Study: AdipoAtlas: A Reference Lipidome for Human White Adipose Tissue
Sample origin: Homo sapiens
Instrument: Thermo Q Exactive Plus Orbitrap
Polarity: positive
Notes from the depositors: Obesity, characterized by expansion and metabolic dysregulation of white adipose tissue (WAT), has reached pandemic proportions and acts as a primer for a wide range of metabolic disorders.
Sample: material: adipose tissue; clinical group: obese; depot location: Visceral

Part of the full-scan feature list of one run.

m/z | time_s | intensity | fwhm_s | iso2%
340.260 | 119 | 2.3e6 | 30 | -
328.321 | 119 | 1.0e6 | 10 | -
521.349 | 119 | 7.3e5 | 21 | -
300.280 | 119 | 6.6e5 | 3 | -
514.861 | 119 | 5.4e5 | 11 | -
549.417 | 119 | 5.2e5 | 10 | -
708.614 | 119 | 4.9e5 | 12 | -
528.375 | 119 | 3.5e5 | 13 | -
838.581 | 119 | 2.6e5 | 31 | -
385.318 | 119 | 2.5e5 | 30 | -
281.786 | 119 | 2.5e5 | 5 | -
236.149 | 119 | 2.2e5 | 6 | -
469.641 | 119 | 2.2e5 | 8 | -
308.044 | 119 | 2.0e5 | 12 | -
556.370 | 120 | 1.0e6 | 15 | -
171.102 | 120 | 7.5e5 | 8 | -
172.133 | 120 | 3.8e5 | 6 | -
411.234 | 120 | 3.7e5 | 8 | -
462.291 | 120 | 3.4e5 | 12 | -
300.279 | 120 | 7.3e5 | 8 | -
316.321 | 120 | 3.9e5 | 7 | -
403.285 | 120 | 2.5e5 | 6 | -
159.102 | 120 | 2.4e5 | 8 | -
803.556 | 120 | 2.1e5 | 18 | -
159.031 | 120 | 2.1e5 | 14 | -
392.301 | 121 | 5.1e5 | 6 | -
215.139 | 121 | 5.0e5 | 7 | -
549.918 | 121 | 3.8e5 | 8 | -
1108.773 | 121 | 2.7e5 | 21 | -
478.348 | 121 | 2.4e5 | 14 | -
788.537 | 121 | 6.4e5 | 33 | -
535.401 | 121 | 4.1e5 | 4 | -
265.253 | 121 | 2.7e5 | 8 | -
296.295 | 121 | 2.0e5 | 7 | -
314.306 | 122 | 1.1e6 | 10 | -
514.359 | 122 | 9.5e5 | 12 | -
556.872 | 122 | 6.0e5 | 17 | -
163.969 | 122 | 2.4e5 | 74 | -
303.298 | 122 | 1.9e5 | 9 | -
302.306 | 123 | 8.6e5 | 7 | -
590.370 | 123 | 8.5e5 | 17 | -
606.360 | 123 | 4.7e5 | 17 | -
252.269 | 123 | 4.5e5 | 7 | -
264.232 | 123 | 3.7e5 | 9 | -
326.306 | 123 | 3.6e5 | 10 | -
311.194 | 123 | 2.2e5 | 5 | -
158.973 | 123 | 1.8e6 | 3 | -
322.272 | 123 | 7.6e5 | 9 | -
557.377 | 123 | 4.4e5 | 7 | -
235.119 | 123 | 3.4e5 | 15 | -
323.723 | 123 | 2.3e5 | 4 | -
639.542 | 123 | 2.0e5 | 7 | -
301.286 | 124 | 5.1e5 | 4 | -
416.231 | 124 | 3.6e5 | 9 | -
288.281 | 124 | 1.3e6 | 9 | -
180.125 | 124 | 6.2e5 | 4 | -
280.264 | 124 | 5.4e5 | 9 | -
824.565 | 124 | 4.9e5 | 13 | -
183.088 | 124 | 3.1e5 | 3 | -
196.156 | 124 | 2.7e5 | 3 | -
375.247 | 124 | 2.2e5 | 5 | -
286.265 | 125 | 5.8e5 | 4 | -
355.220 | 125 | 3.4e5 | 19 | -
362.242 | 125 | 3.3e5 | 27 | -
1024.679 | 125 | 2.6e5 | 15 | -
176.989 | 125 | 2.2e5 | 56 | -
839.083 | 125 | 2.1e5 | 9 | -
165.966 | 125 | 2.0e5 | 29 | -
171.102 | 125 | 1.1e6 | 6 | -
214.085 | 125 | 3.5e5 | 9 | -
561.365 | 125 | 2.7e5 | 7 | -
166.109 | 125 | 2.2e5 | 8 | -
300.274 | 125 | 2.2e5 | 9 | -
281.437 | 126 | 4.0e5 | 3 | -
281.186 | 126 | 3.6e5 | 6 | -
517.354 | 126 | 2.5e5 | 10 | -
341.263 | 126 | 4.3e5 | 29 | -
214.084 | 126 | 4.0e5 | 9 | -
303.300 | 126 | 2.3e5 | 7 | -
606.414 | 126 | 2.2e5 | 19 | -
625.284 | 126 | 2.2e5 | 13 | -
592.900 | 126 | 2.2e5 | 7 | -
233.112 | 126 | 1.9e5 | 45 | -
364.269 | 127 | 1.5e6 | 6 | -
543.362 | 127 | 7.5e5 | 38 | -
507.370 | 127 | 6.3e5 | 13 | -
301.286 | 127 | 4.7e5 | 6 | -
204.185 | 127 | 2.7e5 | 6 | -
811.553 | 127 | 2.6e5 | 16 | -
251.135 | 127 | 1.5e6 | 14 | -
374.579 | 127 | 5.1e5 | 8 | -
227.201 | 127 | 3.9e5 | 8 | -
308.256 | 127 | 3.6e5 | 10 | -
347.243 | 127 | 3.5e5 | 5 | -
534.313 | 127 | 3.5e5 | 44 | -
287.271 | 127 | 3.0e5 | 8 | -
238.253 | 127 | 3.0e5 | 7 | -
166.052 | 127 | 2.5e5 | 32 | -
230.102 | 127 | 2.5e5 | 7 | -
402.215 | 127 | 2.1e5 | 4 | -
191.103 | 128 | 1.4e6 | 15 | -
609.310 | 128 | 1.2e6 | 10 | -
284.259 | 128 | 9.0e5 | 10 | -
810.550 | 128 | 5.9e5 | 28 | -
273.117 | 128 | 4.9e5 | 13 | -
622.401 | 128 | 4.3e5 | 10 | -
670.463 | 128 | 4.2e5 | 12 | -
293.191 | 128 | 4.1e5 | 21 | -
825.067 | 128 | 3.8e5 | 11 | -
514.377 | 128 | 3.8e5 | 8 | -
211.094 | 128 | 3.3e5 | 11 | -
413.349 | 128 | 3.2e5 | 9 | -
692.407 | 128 | 3.0e5 | 20 | -
486.328 | 128 | 2.8e5 | 10 | -
336.903 | 128 | 2.5e5 | 11 | -
272.259 | 128 | 1.0e6 | 10 | -
369.225 | 128 | 4.3e5 | 6 | -
254.248 | 128 | 3.9e5 | 9 | -
252.678 | 128 | 2.1e5 | 11 | -
504.348 | 128 | 1.9e5 | 7 | -
192.125 | 129 | 1.0e6 | 11 | -
219.135 | 129 | 5.3e5 | 3 | -
208.156 | 129 | 3.8e5 | 3 | -
214.095 | 129 | 3.4e5 | 16 | -
164.118 | 129 | 2.0e5 | 4 | -
535.364 | 129 | 2.0e5 | 9 | -
161.082 | 129 | 5.5e5 | 6 | -
214.084 | 129 | 4.0e5 | 4 | -
399.333 | 129 | 3.1e5 | 7 | -
152.082 | 129 | 2.9e5 | 6 | -
217.012 | 129 | 2.1e5 | 10 | -
670.965 | 130 | 4.9e5 | 5 | -
155.047 | 130 | 3.2e5 | 10 | -
245.059 | 130 | 1.9e5 | 16 | -
550.388 | 131 | 2.7e5 | 11 | -
171.102 | 131 | 1.2e6 | 5 | -
211.110 | 131 | 5.6e5 | 11 | -
525.289 | 132 | 1.2e6 | 12 | -
557.378 | 132 | 2.5e5 | 17 | -
592.398 | 132 | 2.0e5 | 18 | -
272.186 | 132 | 2.4e6 | 11 | -
227.128 | 132 | 5.8e5 | 7 | -
541.263 | 132 | 4.6e5 | 11 | -
591.373 | 132 | 2.9e5 | 16 | -
211.039 | 132 | 2.8e5 | 16 | -
860.594 | 132 | 2.4e5 | 4 | -
278.212 | 133 | 2.4e6 | 12 | -
229.012 | 133 | 3.1e5 | 14 | -
188.023 | 133 | 2.3e5 | 15 | -
170.013 | 133 | 2.0e5 | 16 | -
206.140 | 134 | 3.6e5 | 2 | -
242.175 | 134 | 3.5e5 | 10 | -
362.759 | 134 | 2.6e5 | 9 | -
500.362 | 134 | 2.2e5 | 11 | -
180.087 | 134 | 3.4e5 | 52 | -
199.097 | 135 | 3.7e5 | 8 | -
229.050 | 135 | 2.7e5 | 17 | -
246.243 | 136 | 2.5e6 | 7 | -
280.186 | 136 | 7.2e5 | 7 | -
578.885 | 136 | 4.5e5 | 15 | -
311.212 | 136 | 3.9e5 | 7 | -
264.196 | 136 | 2.3e5 | 13 | -
536.372 | 136 | 5.1e5 | 12 | -
543.864 | 136 | 4.2e5 | 37 | -
227.125 | 136 | 3.7e5 | 9 | -
214.085 | 137 | 3.3e5 | 10 | -
419.775 | 137 | 7.1e5 | 7 | -
338.135 | 137 | 4.5e5 | 15 | -
571.430 | 138 | 6.0e5 | 9 | -
156.102 | 138 | 2.2e5 | 8 | -
165.051 | 138 | 1.5e6 | 27 | -
578.383 | 138 | 7.0e5 | 12 | -
536.874 | 138 | 2.8e5 | 10 | -
198.996 | 138 | 1.9e5 | 2 | -
557.414 | 139 | 2.6e5 | 10 | -
304.264 | 139 | 4.0e5 | 10 | -
529.383 | 139 | 3.0e5 | 10 | -
593.406 | 139 | 2.0e5 | 23 | -
353.233 | 140 | 5.0e5 | 7 | -
202.109 | 140 | 3.3e5 | 6 | -
313.224 | 140 | 7.3e5 | 9 | -
192.125 | 141 | 7.7e5 | 5 | -
168.113 | 141 | 5.5e5 | 19 | -
164.093 | 141 | 3.1e5 | 13 | -
191.129 | 141 | 2.6e5 | 19 | -
529.884 | 141 | 2.1e5 | 8 | -
288.217 | 142 | 3.1e5 | 6 | -
312.202 | 142 | 2.5e5 | 4 | -
534.357 | 142 | 2.4e5 | 8 | -
557.916 | 142 | 2.4e5 | 8 | -
455.260 | 142 | 2.3e5 | 11 | -
255.109 | 143 | 2.8e5 | 5 | -
214.084 | 143 | 3.5e5 | 5 | -
480.309 | 144 | 3.0e5 | 10 | -
202.107 | 145 | 5.7e5 | 12 | -
372.452 | 145 | 2.5e5 | 5 | -
465.313 | 145 | 2.0e5 | 5 | -
214.095 | 145 | 3.4e5 | 13 | -
175.098 | 146 | 3.9e5 | 2 | -
295.162 | 146 | 1.8e6 | 13 | -
192.123 | 146 | 1.5e6 | 11 | -
692.477 | 146 | 4.8e5 | 8 | -
566.378 | 146 | 2.5e5 | 26 | -
324.694 | 147 | 1.7e6 | 12 | -
235.129 | 147 | 1.2e6 | 12 | -
342.231 | 147 | 5.3e5 | 7 | -
464.359 | 147 | 4.1e5 | 6 | -
316.181 | 147 | 3.2e5 | 9 | -
327.172 | 148 | 2.3e5 | 9 | -
164.093 | 148 | 2.2e5 | 7 | -
335.154 | 148 | 1.9e5 | 9 | -
335.685 | 148 | 5.4e5 | 9 | -
508.341 | 148 | 2.8e5 | 5 | -
536.391 | 148 | 2.7e5 | 7 | -
572.401 | 148 | 2.0e5 | 3 | -
569.315 | 149 | 2.2e6 | 5 | 5
612.383 | 149 | 1.4e6 | 6 | -
317.144 | 149 | 1.4e6 | 14 | -
653.336 | 149 | 1.4e6 | 8 | -
407.316 | 149 | 7.8e5 | 5 | -
565.877 | 149 | 6.8e5 | 30 | -
585.289 | 149 | 6.2e5 | 5 | -
560.328 | 149 | 5.6e5 | 6 | -
614.412 | 149 | 2.6e5 | 6 | -
220.097 | 149 | 2.5e5 | 18 | -
669.310 | 149 | 2.1e5 | 9 | -
847.582 | 149 | 2.1e5 | 8 | -
183.102 | 149 | 1.7e6 | 5 | -
579.893 | 149 | 3.2e5 | 17 | -
241.105 | 149 | 2.9e5 | 5 | -
293.143 | 149 | 1.9e5 | 6 | -
558.386 | 150 | 4.6e5 | 5 | -
522.375 | 150 | 2.2e5 | 5 | -
278.186 | 150 | 2.6e6 | 5 | -
593.443 | 150 | 8.2e5 | 5 | -
846.579 | 150 | 4.6e5 | 6 | -
556.369 | 150 | 3.1e5 | 6 | -
155.107 | 150 | 2.8e5 | 9 | -
165.091 | 150 | 2.6e5 | 8 | -
883.109 | 150 | 2.2e5 | 9 | -
412.321 | 150 | 2.2e5 | 8 | -
173.117 | 150 | 2.0e5 | 6 | -
565.375 | 151 | 1.2e6 | 26 | -
436.327 | 151 | 1.1e6 | 6 | -
377.234 | 151 | 7.0e5 | 8 | -
832.563 | 151 | 5.8e5 | 18 | -
555.365 | 151 | 5.3e5 | 5 | -
579.391 | 151 | 4.8e5 | 21 | -
301.119 | 151 | 4.1e5 | 7 | -
441.283 | 151 | 3.8e5 | 6 | -
656.465 | 151 | 2.5e5 | 9 | -
736.433 | 151 | 2.1e5 | 10 | -
150.113 | 151 | 1.5e6 | 9 | -
600.396 | 151 | 5.8e5 | 5 | -
579.427 | 151 | 3.6e5 | 8 | -
861.096 | 151 | 2.1e5 | 17 | -
333.145 | 152 | 3.3e5 | 11 | -
833.567 | 152 | 2.5e5 | 9 | -
315.816 | 152 | 4.8e5 | 5 | -
551.396 | 152 | 2.2e5 | 6 | -
394.267 | 153 | 5.0e5 | 5 | -
394.518 | 153 | 4.8e5 | 6 | -
454.318 | 154 | 6.2e5 | 7 | -
315.615 | 154 | 4.3e5 | 5 | -
437.292 | 154 | 3.6e5 | 6 | -
525.354 | 154 | 3.4e5 | 4 | -
316.017 | 154 | 2.8e5 | 6 | -
214.095 | 155 | 3.1e5 | 13 | -
455.321 | 155 | 2.1e5 | 6 | -
214.084 | 156 | 4.4e5 | 10 | -
244.227 | 156 | 4.6e5 | 9 | -
529.364 | 157 | 2.2e5 | 7 | -
314.233 | 157 | 6.4e5 | 5 | -
184.986 | 157 | 2.4e5 | 8 | -
175.098 | 158 | 3.8e5 | 12 | -
391.269 | 158 | 2.1e5 | 5 | -
413.251 | 159 | 1.3e6 | 5 | -
714.490 | 159 | 6.6e5 | 5 | -
214.086 | 159 | 3.3e5 | 7 | -
550.344 | 159 | 2.1e5 | 5 | -
177.114 | 159 | 6.5e5 | 16 | -
868.592 | 159 | 3.8e5 | 6 | -
171.027 | 159 | 2.7e5 | 5 | -
558.404 | 159 | 2.5e5 | 4 | -
576.064 | 159 | 2.1e5 | 13 | -
165.077 | 160 | 6.9e5 | 10 | -
175.098 | 160 | 5.4e5 | 3 | -
152.082 | 160 | 3.8e5 | 12 | -
227.201 | 160 | 2.8e5 | 6 | -
615.420 | 160 | 2.7e5 | 17 | -
200.093 | 160 | 2.4e5 | 14 | -
587.388 | 160 | 2.2e6 | 10 | -
634.396 | 160 | 2.1e6 | 4 | -
398.342 | 160 | 1.6e6 | 4 | -
210.074 | 160 | 1.0e6 | 5 | -
431.295 | 160 | 8.8e5 | 8 | -
364.244 | 160 | 6.6e5 | 4 | -
601.404 | 160 | 6.5e5 | 18 | -
854.576 | 160 | 5.7e5 | 9 | -
166.086 | 160 | 5.5e5 | 6 | -
578.339 | 160 | 4.0e5 | 31 | -
637.433 | 160 | 4.0e5 | 5 | -
604.355 | 160 | 3.8e5 | 9 | -
810.550 | 160 | 3.7e5 | 6 | -
622.365 | 160 | 3.7e5 | 13 | -
551.396 | 160 | 2.9e5 | 4 | -
600.083 | 160 | 2.8e5 | 8 | -
646.440 | 160 | 2.7e5 | 4 | -
499.287 | 160 | 2.6e5 | 5 | -
164.101 | 160 | 2.6e5 | 16 | -
650.440 | 160 | 2.5e5 | 10 | -
715.493 | 160 | 2.4e5 | 5 | -
428.942 | 160 | 2.3e5 | 5 | -
882.608 | 160 | 2.1e5 | 5 | -
208.097 | 161 | 1.2e6 | 4 | -
323.473 | 161 | 1.1e6 | 8 | -
615.456 | 161 | 9.6e5 | 5 | -
180.125 | 161 | 8.1e5 | 20 | -
194.140 | 161 | 7.3e5 | 13 | -
155.129 | 161 | 7.1e5 | 22 | -
313.224 | 161 | 6.9e5 | 7 | -
152.118 | 161 | 6.3e5 | 11 | -
169.109 | 161 | 5.1e5 | 15 | -
181.109 | 161 | 5.0e5 | 12 | -
208.156 | 161 | 3.9e5 | 8 | -
259.180 | 161 | 3.7e5 | 5 | -
220.156 | 161 | 3.1e5 | 9 | -
196.156 | 161 | 3.1e5 | 9 | -
164.093 | 161 | 3.1e5 | 13 | -
154.117 | 161 | 2.7e5 | 19 | -
258.146 | 161 | 2.4e5 | 17 | -
247.167 | 161 | 2.1e5 | 12 | -
357.167 | 161 | 2.1e5 | 8 | -
869.595 | 161 | 2.1e5 | 7 | -
162.092 | 161 | 2.0e5 | 6 | -
323.723 | 162 | 8.0e5 | 9 | -
338.194 | 162 | 3.9e5 | 7 | -
580.399 | 162 | 2.3e5 | 6 | -
259.381 | 162 | 2.0e5 | 3 | -
575.729 | 162 | 2.0e5 | 10 | -
693.410 | 162 | 2.4e6 | 7 | -
357.698 | 162 | 1.3e6 | 6 | -
313.210 | 162 | 1.3e6 | 3 | -
697.362 | 162 | 8.9e5 | 7 | -
304.697 | 162 | 8.8e5 | 4 | -
384.254 | 162 | 5.2e5 | 7 | -
315.688 | 162 | 5.0e5 | 6 | -
855.078 | 162 | 4.7e5 | 10 | -
869.094 | 162 | 4.1e5 | 5 | -
629.315 | 162 | 3.5e5 | 7 | -
590.404 | 162 | 3.0e5 | 9 | -
307.174 | 162 | 3.0e5 | 6 | -
599.748 | 162 | 2.4e5 | 7 | -
365.685 | 162 | 2.2e5 | 4 | -
890.605 | 162 | 2.1e5 | 8 | -
713.336 | 162 | 2.1e5 | 8 | -
613.341 | 163 | 1.1e6 | 6 | -
623.417 | 163 | 7.1e5 | 11 | -
152.071 | 163 | 4.6e5 | 5 | -
315.615 | 163 | 4.2e5 | 4 | -
394.518 | 163 | 3.5e5 | 7 | -
349.185 | 163 | 3.2e5 | 7 | -
465.062 | 163 | 2.4e5 | 4 | -
296.183 | 163 | 2.1e5 | 6 | -
203.139 | 163 | 7.2e5 | 7 | -
394.267 | 163 | 3.8e5 | 6 | -
214.096 | 163 | 2.8e5 | 6 | -
315.157 | 163 | 2.5e5 | 6 | -
336.568 | 164 | 1.1e6 | 5 | -
175.098 | 164 | 4.2e5 | 3 | -
315.816 | 164 | 3.9e5 | 4 | -
525.354 | 164 | 2.8e5 | 4 | -
416.228 | 164 | 2.6e5 | 4 | -
338.695 | 164 | 2.2e5 | 7 | -
344.353 | 164 | 2.1e5 | 5 | -
165.114 | 164 | 2.1e6 | 19 | -
167.129 | 164 | 1.2e6 | 12 | -
252.678 | 164 | 9.3e5 | 4 | -
204.125 | 164 | 7.2e5 | 20 | -
194.140 | 164 | 7.1e5 | 7 | -
179.129 | 164 | 6.9e5 | 11 | -
206.140 | 164 | 6.7e5 | 11 | -
179.093 | 164 | 5.9e5 | 23 | -
167.093 | 164 | 5.5e5 | 19 | -
504.348 | 164 | 5.0e5 | 5 | -
293.191 | 164 | 4.8e5 | 4 | -
233.151 | 164 | 4.3e5 | 11 | -
181.145 | 164 | 4.1e5 | 7 | -
169.145 | 164 | 3.8e5 | 22 | -
431.630 | 164 | 3.5e5 | 9 | -
191.129 | 164 | 3.5e5 | 4 | -
208.120 | 164 | 3.4e5 | 22 | -
189.114 | 164 | 3.2e5 | 12 | -
164.118 | 164 | 2.9e5 | 12 | -
218.140 | 164 | 2.6e5 | 31 | -
243.136 | 164 | 2.5e5 | 13 | -
154.134 | 164 | 2.5e5 | 7 | -
601.942 | 164 | 2.5e5 | 4 | -
622.409 | 164 | 2.3e5 | 7 | -
166.098 | 164 | 2.3e5 | 8 | -
